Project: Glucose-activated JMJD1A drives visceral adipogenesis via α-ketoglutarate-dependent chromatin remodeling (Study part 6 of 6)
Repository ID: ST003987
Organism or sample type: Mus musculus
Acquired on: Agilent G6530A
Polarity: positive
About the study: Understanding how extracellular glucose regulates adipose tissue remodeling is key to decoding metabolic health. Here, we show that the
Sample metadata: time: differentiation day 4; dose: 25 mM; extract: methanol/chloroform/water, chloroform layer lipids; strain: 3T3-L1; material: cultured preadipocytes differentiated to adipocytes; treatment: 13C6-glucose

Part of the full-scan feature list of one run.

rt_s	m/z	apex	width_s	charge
621	678.520	5.2e2	5	1
621	1441.033	3.9e2	6	-
621	133.086	3.6e2	5	-
621	1348.006	2.8e2	7	1
621	283.262	2.8e2	9	-
622	698.509	1.1e3	9	1
622	717.546	5.2e2	6	-
622	709.563	2.8e2	5	-
622	239.147	2.6e2	5	-
623	801.602	3.6e2	7	-
623	199.170	2.7e2	4	-
623	826.593	6.1e2	8	1
623	1494.136	4.9e2	14	1
623	813.605	4.0e2	11	-
623	680.534	4.0e2	5	-
623	1505.147	3.1e2	9	-
624	1554.176	4.0e2	21	1
624	1502.123	3.2e2	13	-
624	426.363	3.0e2	3	-
625	782.564	5.5e2	19	-
625	109.074	3.3e2	5	-
625	817.591	5.0e2	9	-
626	1504.164	2.7e2	3	-
627	102.127	3.7e2	5	-
627	237.183	3.2e2	6	-
627	1490.114	3.1e2	9	1
627	424.450	2.8e2	5	-
627	775.612	6.0e2	5	1
627	114.110	3.6e2	3	-
627	777.627	3.4e2	5	-
627	101.068	2.6e2	14	-
628	816.590	9.7e2	10	-
628	762.335	5.8e2	5	-
628	762.146	5.6e2	9	-
628	763.013	4.5e2	7	-
628	1553.138	2.8e2	8	1
629	778.539	1.0e3	7	-
629	760.973	8.0e2	5	-
629	207.160	3.2e2	13	-
629	761.076	2.8e2	10	-
629	763.221	2.8e2	7	-
629	761.977	1.1e3	7	-
629	761.357	5.5e2	6	-
629	780.547	3.7e2	11	-
629	778.630	2.8e2	5	-
629	1535.173	2.6e2	10	-
630	798.599	6.4e2	11	-
630	1544.152	6.1e2	11	1
630	763.409	3.4e2	6	-
630	174.127	3.3e2	24	-
630	704.545	3.3e2	13	-
630	791.596	3.1e2	6	-
631	774.626	1.1e3	5	1
631	1461.099	7.3e2	8	1
631	184.072	3.2e2	7	-
631	779.545	4.3e2	8	-
632	692.520	4.0e2	11	1
632	704.535	3.0e2	7	-
633	1460.093	8.5e2	9	-
633	1515.113	2.8e2	9	1
634	731.564	9.4e2	8	-
634	753.586	6.1e2	6	-
635	1552.157	6.2e2	15	-
635	751.554	1.0e3	9	-
636	1555.171	2.9e2	18	1
636	568.488	2.7e2	9	-
637	1534.121	4.7e2	9	1
637	568.496	3.5e2	6	-
637	735.578	6.0e2	6	-
637	736.551	5.3e2	9	-
637	809.589	2.5e2	15	-
638	101.062	2.7e2	5	-
639	797.626	4.5e2	13	-
639	237.182	3.6e2	20	-
639	393.292	2.7e2	9	-
639	127.083	2.7e2	5	-
639	163.131	2.6e2	6	-
639	1484.098	8.4e2	9	1
639	420.233	2.6e2	5	-
639	411.354	2.6e2	7	-
639	1472.054	2.5e2	11	1
640	1550.178	4.8e2	12	-
640	747.578	3.2e2	5	-
640	255.231	2.9e2	19	-
640	1578.183	2.5e2	7	-
641	757.605	7.1e2	11	-
641	411.363	2.9e2	4	-
641	1488.114	2.8e2	9	1
641	798.605	9.4e2	13	-
642	818.605	1.0e3	24	-
642	1448.042	7.8e2	7	1
642	199.170	2.7e2	17	-
642	1577.193	2.6e2	9	-
643	107.070	3.5e2	5	-
643	269.216	4.5e2	6	-
644	1442.054	9.1e2	8	1
644	819.609	5.0e2	19	-
644	542.529	4.0e2	8	1
644	1561.139	3.4e2	19	1
644	1478.096	2.8e2	7	-
